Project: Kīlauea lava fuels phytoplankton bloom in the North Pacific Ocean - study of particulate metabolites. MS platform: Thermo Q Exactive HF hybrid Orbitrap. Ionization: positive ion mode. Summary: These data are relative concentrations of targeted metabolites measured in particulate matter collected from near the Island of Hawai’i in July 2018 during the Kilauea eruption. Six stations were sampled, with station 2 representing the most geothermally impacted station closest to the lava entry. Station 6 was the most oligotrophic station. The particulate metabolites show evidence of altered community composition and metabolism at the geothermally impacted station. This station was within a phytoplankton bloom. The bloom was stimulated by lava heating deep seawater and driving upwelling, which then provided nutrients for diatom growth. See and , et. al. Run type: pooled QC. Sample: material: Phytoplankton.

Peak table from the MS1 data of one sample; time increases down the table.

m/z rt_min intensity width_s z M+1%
610.1846 14.75 5.8e4 3 1 52
91.0296 14.76 1.4e5 3 - -
144.9963 14.76 3.8e4 17 - -
610.6251 14.78 6.4e4 4 1 37
587.5491 14.79 9.4e4 5 1 35
349.7891 14.84 4.7e4 111 - -
222.6222 14.84 3.7e4 9 - -
133.0636 14.84 3.6e4 247 - -
188.0618 14.85 5.2e5 6 2 15
291.8304 14.85 1.2e5 206 - -
148.1121 14.85 9.4e4 9 - -
95.0496 14.85 8.4e4 2 - -
101.0795 14.85 5.9e4 14 - -
128.1072 14.85 4.5e4 20 - -
141.0005 14.85 7.1e5 18 1 6
208.5751 14.85 2.3e5 5 2 20
199.1806 14.85 2.1e5 5 1 15
233.8718 14.85 1.9e5 325 - -
215.0895 14.85 1.8e5 13 - -
187.1264 14.85 1.6e5 5 - -
228.2323 14.85 1.6e5 4 - -
279.1592 14.85 1.2e5 5 1 16
391.2844 14.85 1.1e5 6 1 27
180.0730 14.85 1.0e5 6 - -
186.1853 14.85 9.8e4 9 - -
198.1854 14.85 9.7e4 5 - -
199.0537 14.85 8.5e4 10 - -
182.0271 14.85 6.3e4 13 - -
196.0479 14.85 6.3e4 6 - -
370.0665 14.85 5.4e4 4 - -
319.0538 14.85 5.2e4 5 - -
140.1434 14.85 4.9e4 8 - -
309.1309 14.85 4.7e4 4 - -
213.2837 14.85 4.2e4 4 - -
214.9000 14.85 4.1e4 6 - -
231.1162 14.85 4.0e4 2 - -
278.0271 14.85 3.9e4 5 - -
228.1051 14.85 3.9e4 16 - -
144.1384 14.86 9.7e4 16 - -
215.0868 14.86 8.1e4 16 - -
163.1329 14.86 7.1e4 12 - -
144.9707 14.89 5.1e4 6 - -
222.6221 14.89 4.3e4 12 - -
407.7478 14.89 4.0e4 118 - -
409.7448 14.89 3.5e4 92 - -
680.4807 14.90 2.8e5 3 1 47
708.5120 14.90 2.4e5 3 1 49
685.4361 14.90 4.6e4 3 1 66
91.0296 14.91 1.4e5 8 - -
351.7861 14.91 4.0e4 84 - -
105.0451 14.94 1.2e5 98 - -
144.9934 14.96 4.5e4 2 - -
94.5472 14.96 1.2e5 124 - -
104.0373 14.97 5.7e4 337 - -
111.0206 14.97 3.2e5 47 - -
94.5460 14.98 1.9e5 122 - -
91.0296 15.01 1.4e5 1 - -
310.7597 15.03 3.7e4 111 - -
91.0296 15.04 1.4e5 2 - -
92.0374 15.06 4.8e5 421 - -
91.0296 15.06 1.6e5 16 - -
593.5985 15.12 2.5e5 6 1 41
144.9941 15.12 4.7e4 9 - -
144.9705 15.15 5.6e4 10 - -
105.0451 15.16 1.1e5 4 - -
144.9935 15.18 5.7e4 3 - -
308.7626 15.20 5.1e4 141 - -
540.5357 15.25 6.2e4 8 - -
144.9941 15.26 5.7e4 5 - -
105.0451 15.29 1.2e5 14 - -
750.4075 15.33 5.7e4 4 1 48
144.9940 15.35 4.8e4 3 - -
106.0529 15.36 5.1e4 307 - -
144.9706 15.36 4.8e4 4 - -
91.0296 15.41 1.4e5 117 - -
144.9954 15.41 4.3e4 5 - -
144.9707 15.43 4.1e4 2 - -
248.1700 15.44 4.6e4 199 - -
105.0451 15.45 1.1e5 5 - -
196.8652 15.45 5.4e4 198 - -
216.0964 15.50 5.4e4 53 - -
144.9676 15.50 3.6e4 12 - -
256.8208 15.53 3.6e4 153 - -
720.0198 15.57 7.3e4 193 - -
144.9952 15.57 4.5e4 9 - -
105.0451 15.62 1.1e5 5 - -
115.0591 15.62 3.5e4 58 - -
217.8943 15.63 5.1e4 150 - -
314.7794 15.63 3.7e4 98 - -
275.8530 15.64 4.9e4 122 - -
111.0206 15.66 2.2e5 62 - -
716.0258 15.70 7.5e4 202 - -
722.0169 15.70 4.4e4 187 - -
144.9958 15.71 4.0e4 7 - -
164.9206 15.72 8.2e4 173 - -
713.0674 15.73 1.4e5 209 - -
718.0228 15.73 9.0e4 212 - -
709.0733 15.74 7.4e4 189 - -
144.9707 15.75 5.2e4 7 - -
568.5668 15.76 3.6e4 7 - -
722.9783 15.76 5.1e4 190 - -
711.0704 15.77 1.1e5 212 - -
724.9753 15.78 4.2e4 189 - -
105.0451 15.81 1.1e5 10 - -
152.0567 15.83 4.9e4 201 - -
338.0503 15.83 4.7e4 153 - -
144.9704 15.86 4.4e4 2 - -
144.9934 15.89 5.1e4 3 - -
144.9678 15.93 3.7e4 9 - -
714.0287 15.94 4.2e4 180 - -
105.0451 16.00 9.7e4 4 - -
343.0058 16.00 5.7e4 193 - -
105.0451 16.08 9.9e4 3 - -
196.0069 16.08 6.0e4 188 - -
194.0098 16.14 7.5e4 192 - -
144.9708 16.16 5.0e4 4 - -
198.8622 16.16 5.1e4 192 - -
215.8972 16.18 4.9e4 146 - -
114.5587 16.24 2.4e5 292 - -
105.0451 16.25 9.7e4 4 - -
715.0644 16.27 1.1e5 199 - -
144.9682 16.27 5.0e4 7 - -
340.0475 16.27 3.9e4 182 - -
717.0615 16.31 6.6e4 201 - -
144.9936 16.32 5.3e4 3 - -
345.0028 16.34 4.9e4 190 - -
105.0451 16.35 9.4e4 48 - -
144.9702 16.39 5.0e4 6 - -
720.9812 16.40 4.0e4 170 - -
144.9936 16.40 4.6e4 3 - -
200.9622 16.41 5.8e4 157 - -
144.9709 16.55 5.0e4 6 - -
198.9652 16.64 7.2e4 185 - -
297.9359 16.64 5.3e4 77 - -
144.9940 16.65 5.0e4 14 - -
144.9951 16.70 4.3e4 4 - -
144.9703 16.81 5.4e4 5 - -
144.9706 16.88 4.7e4 4 - -
144.9682 16.99 3.8e4 19 - -
144.9950 17.00 4.0e4 3 - -
140.1435 17.02 4.6e4 64 - -
179.0638 17.03 4.3e4 123 - -
216.0964 17.05 4.1e4 51 - -
110.5221 17.07 6.9e4 16 - -
354.9321 17.08 5.2e4 230 - -
104.1074 17.12 1.6e5 113 - -
250.9879 17.27 6.3e4 171 - -
144.9940 17.36 4.9e4 12 - -
94.5467 17.37 6.7e4 19 - -
94.5465 17.45 6.4e4 17 - -
144.9691 17.50 4.2e4 3 - -
144.9938 17.52 4.5e4 6 - -
144.9698 17.56 5.0e4 4 - -
94.5463 17.57 5.8e4 12 - -
169.0886 17.60 3.7e4 55 - -
158.1540 17.67 8.7e4 190 - -
94.5468 17.70 4.6e4 10 - -
223.8967 17.71 7.1e4 61 - -
162.9070 17.71 6.8e4 59 - -
144.9705 17.75 5.6e4 4 - -
144.9933 17.80 7.1e4 5 - -
94.5460 17.81 5.0e4 11 - -
296.7904 17.85 5.8e4 88 - -
96.9223 17.85 5.4e4 62 - -
144.9705 17.86 5.2e4 6 - -
218.1572 17.87 5.0e4 64 - -
203.9337 17.87 5.3e4 51 - -
231.9286 17.90 8.2e4 28 - -
190.9019 17.90 6.3e4 31 - -
398.7129 17.90 4.6e4 56 - -
182.8702 17.90 3.7e4 49 - -
225.1961 17.90 6.9e4 123 1 16
105.9541 17.91 1.6e5 350 - -
138.9065 17.91 4.7e4 172 - -
309.1310 17.91 4.2e4 69 - -
126.1028 17.91 3.7e4 3 - -
200.1466 17.92 5.5e5 84 1 10
136.0216 17.92 1.4e5 37 - -
425.2876 17.92 1.2e5 82 - -
173.0785 17.92 4.0e4 76 - -
170.0965 17.92 2.1e5 221 - -
262.9263 17.92 5.8e4 40 - -
217.1047 17.93 6.7e4 72 - -
365.1362 17.93 5.1e4 43 1 28
174.1278 17.93 5.0e4 211 - -
107.9672 17.93 4.7e4 33 - -
221.8997 17.94 2.2e5 56 - -
145.9792 17.94 1.6e5 390 - -
298.7875 17.94 5.9e4 69 - -
144.8903 17.94 3.8e4 6 - -
147.9773 17.94 7.1e4 350 - -
147.9837 17.95 4.3e5 478 - -
180.8731 17.95 1.0e5 59 - -
113.0839 17.97 2.8e5 1 - -
118.0502 17.97 1.3e5 1 - -
261.1461 17.98 1.1e5 2 - -
